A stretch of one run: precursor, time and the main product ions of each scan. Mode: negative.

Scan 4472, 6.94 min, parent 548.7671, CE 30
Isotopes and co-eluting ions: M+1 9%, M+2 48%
128.9585  100, 212.9205  6, 296.8827  6

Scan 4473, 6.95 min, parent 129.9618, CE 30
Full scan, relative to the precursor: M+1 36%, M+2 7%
54.2480  100

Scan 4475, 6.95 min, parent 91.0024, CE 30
78.2910  100, 85.6299  99

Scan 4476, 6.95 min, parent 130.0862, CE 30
69.9897  6, 76.9791  7, 82.8930  7, 130.0865  100

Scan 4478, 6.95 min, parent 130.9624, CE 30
55.2866  88, 56.4100  72, 58.2036  88, 89.0703  100, 122.7706  94

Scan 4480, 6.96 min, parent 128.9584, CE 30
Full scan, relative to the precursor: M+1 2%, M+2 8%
52.2345  94, 88.5404  100

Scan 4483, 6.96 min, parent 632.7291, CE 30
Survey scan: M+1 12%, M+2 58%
128.9585  100, 212.9212  6, 296.8826  12

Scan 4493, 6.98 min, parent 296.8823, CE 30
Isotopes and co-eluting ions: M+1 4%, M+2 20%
128.9585  100

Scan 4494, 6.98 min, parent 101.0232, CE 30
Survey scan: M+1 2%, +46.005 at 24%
56.9240  50, 59.0126  63, 66.9160  53, 73.0282  100, 101.0231  57

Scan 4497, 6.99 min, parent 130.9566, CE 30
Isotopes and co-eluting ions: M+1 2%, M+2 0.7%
56.5167  80, 57.1978  100, 57.5845  84, 58.4110  85, 70.3084  90
72.1508  94, 73.2688  87, 83.8706  91, 90.7037  78

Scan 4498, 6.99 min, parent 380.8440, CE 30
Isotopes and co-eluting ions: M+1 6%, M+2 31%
128.9585  100

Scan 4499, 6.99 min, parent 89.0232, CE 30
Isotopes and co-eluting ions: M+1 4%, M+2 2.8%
89.0233  100

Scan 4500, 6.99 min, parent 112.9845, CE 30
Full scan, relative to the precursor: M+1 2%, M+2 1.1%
55.3326  95, 98.2857  100

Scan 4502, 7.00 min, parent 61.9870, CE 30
61.9870  100

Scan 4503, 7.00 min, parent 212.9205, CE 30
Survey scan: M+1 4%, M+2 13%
64.9689  10, 79.3232  6, 115.6965  4, 128.9585  100

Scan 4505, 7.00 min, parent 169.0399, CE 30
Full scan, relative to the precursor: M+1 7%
57.5665  2, 60.9179  2, 124.3500  2, 169.0399  100

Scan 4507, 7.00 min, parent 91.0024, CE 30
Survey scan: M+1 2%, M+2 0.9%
50.1955  77, 50.9690  90, 70.5941  84, 77.6740  88, 84.2154  87
89.4139  100

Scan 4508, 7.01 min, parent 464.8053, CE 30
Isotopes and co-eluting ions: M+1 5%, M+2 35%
128.9585  100, 212.7544  6, 212.7803  7, 212.9201  4

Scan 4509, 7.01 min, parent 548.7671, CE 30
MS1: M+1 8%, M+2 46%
128.9586  100, 212.9212  6, 296.8819  6

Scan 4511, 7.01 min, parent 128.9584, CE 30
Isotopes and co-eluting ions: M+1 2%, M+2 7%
54.0162  86, 57.9135  89, 60.0279  84, 87.0908  100, 104.9981  90
109.0581  92, 112.9066  88, 117.9948  90, 121.9281  84, 123.9205  92

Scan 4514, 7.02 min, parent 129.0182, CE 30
67.0176  100, 67.9066  70, 88.8605  66

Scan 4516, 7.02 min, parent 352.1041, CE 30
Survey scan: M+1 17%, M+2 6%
128.0344  68, 146.0447  91, 164.0470  63, 175.0238  33, 179.0708  100
205.0501  37, 223.0612  45, 308.1723  15, 334.0921  12, 352.1044  70

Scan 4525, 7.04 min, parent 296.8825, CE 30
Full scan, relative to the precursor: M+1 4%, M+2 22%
128.9585  100

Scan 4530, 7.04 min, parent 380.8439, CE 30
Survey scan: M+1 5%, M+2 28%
128.9585  100, 218.2504  2

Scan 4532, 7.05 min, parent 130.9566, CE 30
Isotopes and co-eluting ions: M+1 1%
58.9827  79, 105.2639  86, 129.0015  100, 129.1883  99

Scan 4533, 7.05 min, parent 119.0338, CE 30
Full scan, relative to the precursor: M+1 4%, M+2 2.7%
50.8009  7, 59.0125  100, 71.0125  11, 94.8864  7

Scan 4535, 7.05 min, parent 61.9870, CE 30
61.9870  100

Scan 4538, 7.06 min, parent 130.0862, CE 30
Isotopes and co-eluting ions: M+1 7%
52.8746  1, 61.9872  2, 64.4058  2, 88.4043  2, 108.4495  2
130.0863  100

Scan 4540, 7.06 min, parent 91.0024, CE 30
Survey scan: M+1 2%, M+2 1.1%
74.0944  92, 89.1806  100

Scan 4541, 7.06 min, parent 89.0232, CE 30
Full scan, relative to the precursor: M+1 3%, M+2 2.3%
59.0125  28, 62.0563  15, 71.0125  33, 89.0233  100

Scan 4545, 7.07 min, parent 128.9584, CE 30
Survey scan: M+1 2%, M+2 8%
59.8817  93, 73.5105  98, 80.9215  88, 85.0278  100

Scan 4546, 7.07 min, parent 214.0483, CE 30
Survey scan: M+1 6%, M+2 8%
130.0863  100

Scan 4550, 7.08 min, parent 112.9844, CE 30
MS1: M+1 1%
68.9946  20, 85.0281  100, 88.0565  20

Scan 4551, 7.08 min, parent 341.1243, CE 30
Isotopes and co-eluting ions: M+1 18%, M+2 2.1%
59.0125  13, 71.0126  9, 89.0231  9, 101.0231  10, 113.0230  3
119.0336  3, 133.0648  3, 161.0600  7, 179.0706  54, 341.1245  100

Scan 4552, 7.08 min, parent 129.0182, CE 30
57.0332  100, 60.5980  72, 66.5165  67, 119.4268  77

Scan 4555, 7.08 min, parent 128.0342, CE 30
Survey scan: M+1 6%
60.1638  1, 82.5634  1, 84.0438  1, 87.5458  1, 119.8093  1
128.0342  100

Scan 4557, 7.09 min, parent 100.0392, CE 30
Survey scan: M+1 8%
51.4877  99, 52.9102  78, 55.8095  93, 56.4162  100

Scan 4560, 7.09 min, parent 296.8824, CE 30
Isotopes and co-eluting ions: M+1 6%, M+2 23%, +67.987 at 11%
128.9585  100, 196.0282  24, 219.1761  3

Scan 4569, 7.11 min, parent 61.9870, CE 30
61.9870  100

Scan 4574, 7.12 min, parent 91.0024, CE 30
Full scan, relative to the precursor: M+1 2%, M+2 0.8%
55.1004  100

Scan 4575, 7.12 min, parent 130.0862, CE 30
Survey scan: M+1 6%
58.9283  3, 61.9871  17, 89.9305  3, 130.0864  100

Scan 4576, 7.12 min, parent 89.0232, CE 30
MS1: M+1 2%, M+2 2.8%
59.0124  49, 71.0126  18, 89.0232  100

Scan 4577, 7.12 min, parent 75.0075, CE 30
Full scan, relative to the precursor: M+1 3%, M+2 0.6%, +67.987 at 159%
72.9920  5, 75.0075  100

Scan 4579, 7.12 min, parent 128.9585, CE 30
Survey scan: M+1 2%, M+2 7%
67.0175  100, 70.0809  52, 90.1922  49, 122.2407  51

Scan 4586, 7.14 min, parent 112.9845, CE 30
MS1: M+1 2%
68.9944  48, 85.0284  100, 89.9470  22

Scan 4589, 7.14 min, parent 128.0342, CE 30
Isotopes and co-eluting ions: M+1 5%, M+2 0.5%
53.7815  1, 58.7591  1, 80.4685  2, 111.0975  1, 128.0343  100

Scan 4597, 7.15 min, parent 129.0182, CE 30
53.4732  78, 65.9617  89, 80.6100  100, 86.0955  84, 94.5082  88
102.7099  97, 126.2948  83

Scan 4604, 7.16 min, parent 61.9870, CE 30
61.9870  100

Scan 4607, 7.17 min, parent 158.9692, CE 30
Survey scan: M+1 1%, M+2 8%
75.0075  100, 86.0599  4, 87.0630  10, 112.0394  5, 113.0427  17
115.0584  6

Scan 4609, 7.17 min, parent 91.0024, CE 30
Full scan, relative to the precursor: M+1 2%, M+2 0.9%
60.7186  95, 70.2936  100, 79.0437  90

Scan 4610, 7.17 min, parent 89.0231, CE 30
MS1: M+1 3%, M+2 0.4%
59.0124  99, 61.9859  10, 69.0556  11, 71.0128  24, 89.0229  100

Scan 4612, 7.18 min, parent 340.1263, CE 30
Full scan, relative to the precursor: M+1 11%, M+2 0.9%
133.0144  3, 178.0727  100, 340.1265  54

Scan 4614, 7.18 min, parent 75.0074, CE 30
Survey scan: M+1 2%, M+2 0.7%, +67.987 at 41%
72.9918  6, 75.0075  100

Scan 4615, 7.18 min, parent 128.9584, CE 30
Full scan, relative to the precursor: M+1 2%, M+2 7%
62.3829  74, 67.0175  100, 80.3298  84

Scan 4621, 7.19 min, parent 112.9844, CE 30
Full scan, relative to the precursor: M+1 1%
57.0332  16, 68.9946  18, 82.1099  10, 85.0285  100

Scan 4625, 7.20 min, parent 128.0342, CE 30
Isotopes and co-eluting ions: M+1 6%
57.0783  1, 58.5307  2, 61.6773  1, 75.5869  1, 128.0343  100

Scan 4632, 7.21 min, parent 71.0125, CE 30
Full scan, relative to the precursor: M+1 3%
64.8149  6, 71.0126  100

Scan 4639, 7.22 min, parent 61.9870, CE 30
61.9870  100

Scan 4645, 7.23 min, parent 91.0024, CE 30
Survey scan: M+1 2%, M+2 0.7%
50.4828  86, 55.5439  88, 68.4330  88, 75.2913  100

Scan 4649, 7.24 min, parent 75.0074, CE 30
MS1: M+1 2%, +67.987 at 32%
72.9918  6, 75.0075  100

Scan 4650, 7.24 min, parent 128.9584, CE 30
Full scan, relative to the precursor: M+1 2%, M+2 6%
66.7536  90, 67.0177  97, 78.3622  84, 91.4984  88, 91.8065  79
97.4010  100, 104.5992  98, 114.8104  87

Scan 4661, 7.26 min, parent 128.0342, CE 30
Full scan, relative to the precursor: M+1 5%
51.3269  1, 52.6710  1, 70.6514  1, 81.3244  2, 128.0343  100

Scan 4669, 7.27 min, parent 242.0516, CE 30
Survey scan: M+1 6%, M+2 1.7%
61.9870  100

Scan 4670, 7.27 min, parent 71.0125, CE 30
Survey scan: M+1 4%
71.0125  100

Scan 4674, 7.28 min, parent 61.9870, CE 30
61.9870  100

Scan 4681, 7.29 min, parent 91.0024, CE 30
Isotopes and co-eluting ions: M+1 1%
62.6149  100, 78.7089  91, 79.1304  91

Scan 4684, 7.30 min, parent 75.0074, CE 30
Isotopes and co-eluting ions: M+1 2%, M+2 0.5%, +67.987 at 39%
72.9919  6, 75.0075  100

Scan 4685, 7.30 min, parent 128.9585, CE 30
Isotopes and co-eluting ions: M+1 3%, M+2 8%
57.0332  74, 57.6155  57, 67.0176  100, 89.5663  46

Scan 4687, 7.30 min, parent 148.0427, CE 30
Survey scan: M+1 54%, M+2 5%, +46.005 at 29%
58.8012  85, 63.8102  99, 77.0930  85, 89.8343  87, 90.8114  84
92.2034  84, 100.3549  89, 101.7280  90, 121.5844  83, 139.8303  100

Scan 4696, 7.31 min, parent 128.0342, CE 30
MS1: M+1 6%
79.8736  1, 82.0281  2, 116.0502  1, 128.0343  100

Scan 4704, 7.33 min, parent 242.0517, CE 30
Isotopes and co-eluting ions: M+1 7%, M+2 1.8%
61.9870  100

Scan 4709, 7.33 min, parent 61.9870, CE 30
61.9870  100

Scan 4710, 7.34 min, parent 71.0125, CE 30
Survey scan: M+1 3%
50.3814  2, 57.4473  2, 60.8204  2, 71.0126  100

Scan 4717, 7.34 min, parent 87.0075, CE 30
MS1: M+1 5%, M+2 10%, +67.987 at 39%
59.0126  6, 72.9921  8, 75.0710  4, 87.0076  100

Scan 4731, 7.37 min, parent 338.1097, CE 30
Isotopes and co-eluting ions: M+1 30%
86.0597  7, 112.0393  22, 114.0549  9, 158.0450  100

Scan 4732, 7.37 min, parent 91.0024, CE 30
55.8139  82, 60.9201  100, 81.8444  99

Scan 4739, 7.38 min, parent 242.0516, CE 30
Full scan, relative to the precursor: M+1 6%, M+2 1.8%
61.9870  100

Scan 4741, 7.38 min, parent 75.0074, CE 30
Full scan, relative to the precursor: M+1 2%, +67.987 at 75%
72.9920  6, 75.0075  100

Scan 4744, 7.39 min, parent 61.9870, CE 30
61.9870  100

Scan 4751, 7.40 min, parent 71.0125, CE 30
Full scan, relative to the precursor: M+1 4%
50.5876  3, 52.0766  3, 53.1635  3, 54.1456  3, 58.8344  2
71.0125  100

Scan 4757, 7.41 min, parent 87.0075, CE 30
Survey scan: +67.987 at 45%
61.5247  4, 71.7527  6, 72.9919  7, 87.0075  100

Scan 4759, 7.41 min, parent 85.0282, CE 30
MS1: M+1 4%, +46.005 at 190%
55.0177  96, 57.0333  89, 85.0283  100

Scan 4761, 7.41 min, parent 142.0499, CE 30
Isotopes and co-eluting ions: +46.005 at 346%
50.8788  3, 52.1352  2, 61.7222  2, 69.9201  3, 90.6947  3
98.0236  6, 142.0500  100

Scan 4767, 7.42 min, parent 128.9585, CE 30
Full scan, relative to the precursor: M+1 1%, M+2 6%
57.0333  50, 67.0176  100, 68.9489  24, 71.0124  20

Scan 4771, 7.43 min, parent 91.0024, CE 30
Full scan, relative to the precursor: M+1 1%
58.0564  100, 60.7070  79, 61.0168  100, 65.8452  82, 73.9626  92

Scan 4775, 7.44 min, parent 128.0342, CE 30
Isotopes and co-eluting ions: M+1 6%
82.0283  1, 100.1724  1, 128.0343  100

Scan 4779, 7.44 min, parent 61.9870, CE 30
61.9870  100

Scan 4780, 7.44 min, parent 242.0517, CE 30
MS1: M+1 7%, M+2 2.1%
61.9871  100

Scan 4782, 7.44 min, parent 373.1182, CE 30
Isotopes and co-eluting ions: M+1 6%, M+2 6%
61.9871  30, 129.0547  26, 178.0300  4, 193.0535  100

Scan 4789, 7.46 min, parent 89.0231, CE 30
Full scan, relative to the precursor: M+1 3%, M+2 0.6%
59.0126  100, 60.3345  4, 71.0125  22

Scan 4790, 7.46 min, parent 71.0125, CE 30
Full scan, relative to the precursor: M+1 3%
51.5777  4, 62.1135  3, 63.8971  3, 71.0126  100

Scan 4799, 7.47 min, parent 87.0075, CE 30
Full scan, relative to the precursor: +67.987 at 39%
63.0749  3, 72.9919  7, 87.0075  100

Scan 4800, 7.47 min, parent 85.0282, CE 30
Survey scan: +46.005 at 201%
55.0177  100, 57.0333  82, 85.0282  84

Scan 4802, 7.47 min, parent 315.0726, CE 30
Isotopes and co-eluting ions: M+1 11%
108.0205  3, 109.0284  36, 152.0107  17, 153.0184  83, 315.0724  100

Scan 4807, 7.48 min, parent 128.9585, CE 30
50.3974  14, 51.2050  17, 53.6813  16, 57.0333  76, 57.1678  15
59.7857  14, 63.3096  15, 67.0177  100, 75.3263  15, 117.1667  14

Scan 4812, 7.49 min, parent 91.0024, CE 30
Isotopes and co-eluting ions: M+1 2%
79.5652  100, 85.7994  81, 88.7152  91, 89.0425  79

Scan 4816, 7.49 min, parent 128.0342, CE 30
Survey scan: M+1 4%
53.8192  1, 54.6394  1, 75.3027  1, 82.0284  1, 128.0342  100

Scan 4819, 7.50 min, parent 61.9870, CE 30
61.9870  100

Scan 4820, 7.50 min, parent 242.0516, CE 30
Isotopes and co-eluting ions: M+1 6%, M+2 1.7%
61.9870  100

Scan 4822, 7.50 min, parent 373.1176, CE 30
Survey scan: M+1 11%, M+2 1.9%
61.9871  3, 129.0546  30, 178.0301  7, 193.0535  100

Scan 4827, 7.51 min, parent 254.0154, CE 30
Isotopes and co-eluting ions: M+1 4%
61.9870  100

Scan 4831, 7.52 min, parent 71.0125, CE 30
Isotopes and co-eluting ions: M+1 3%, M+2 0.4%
50.4771  2, 66.5627  2, 71.0126  100

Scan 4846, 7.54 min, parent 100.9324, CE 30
55.0175  29, 59.0127  11, 73.0283  15, 100.9324  100

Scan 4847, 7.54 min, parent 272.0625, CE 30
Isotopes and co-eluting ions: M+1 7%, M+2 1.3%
61.9870  100

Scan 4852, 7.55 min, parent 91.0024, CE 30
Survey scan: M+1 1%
55.0065  100, 56.6451  90, 64.7780  94, 80.4248  100

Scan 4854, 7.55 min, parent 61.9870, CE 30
61.9870  100

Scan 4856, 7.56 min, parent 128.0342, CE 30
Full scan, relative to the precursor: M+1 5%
75.9282  1, 82.0289  1, 128.0342  100

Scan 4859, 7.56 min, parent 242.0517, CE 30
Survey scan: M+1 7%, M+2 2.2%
61.9870  100

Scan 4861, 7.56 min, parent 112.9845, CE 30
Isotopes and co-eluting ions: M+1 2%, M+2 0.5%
57.0332  21, 84.0202  8, 85.0282  100

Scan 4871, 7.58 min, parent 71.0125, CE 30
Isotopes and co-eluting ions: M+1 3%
57.2095  1, 71.0125  100

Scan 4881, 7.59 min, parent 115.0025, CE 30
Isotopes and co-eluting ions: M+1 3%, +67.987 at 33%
59.0128  16, 71.0127  49, 87.0075  100, 102.9508  4, 115.0028  8

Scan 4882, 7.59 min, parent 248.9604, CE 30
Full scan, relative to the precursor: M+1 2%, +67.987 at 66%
112.9845  100

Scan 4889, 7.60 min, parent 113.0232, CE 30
57.0332  23, 70.2047  16, 74.8131  15, 85.0278  100, 105.6600  14

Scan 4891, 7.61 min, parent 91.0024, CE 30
53.6496  80, 85.9092  100

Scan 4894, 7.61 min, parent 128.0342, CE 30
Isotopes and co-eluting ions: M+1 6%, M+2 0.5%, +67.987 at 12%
82.0285  1, 114.8511  1, 128.0343  100

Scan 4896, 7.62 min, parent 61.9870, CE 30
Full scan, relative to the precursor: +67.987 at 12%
61.9870  100

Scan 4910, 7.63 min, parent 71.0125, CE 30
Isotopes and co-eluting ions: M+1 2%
56.2529  3, 71.0126  100

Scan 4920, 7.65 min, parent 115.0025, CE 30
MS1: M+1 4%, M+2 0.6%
59.0127  5, 71.0125  100, 73.0043  4, 87.0075  77, 115.0026  16

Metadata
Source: Arabidopsis thaliana
Mass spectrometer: Thermo Q Exactive HF hybrid Orbitrap
Method: HILIC amide, negative mode
Material: plant tissue
Project: Arabidopsis Nit1 knockout metabolomics
Accession: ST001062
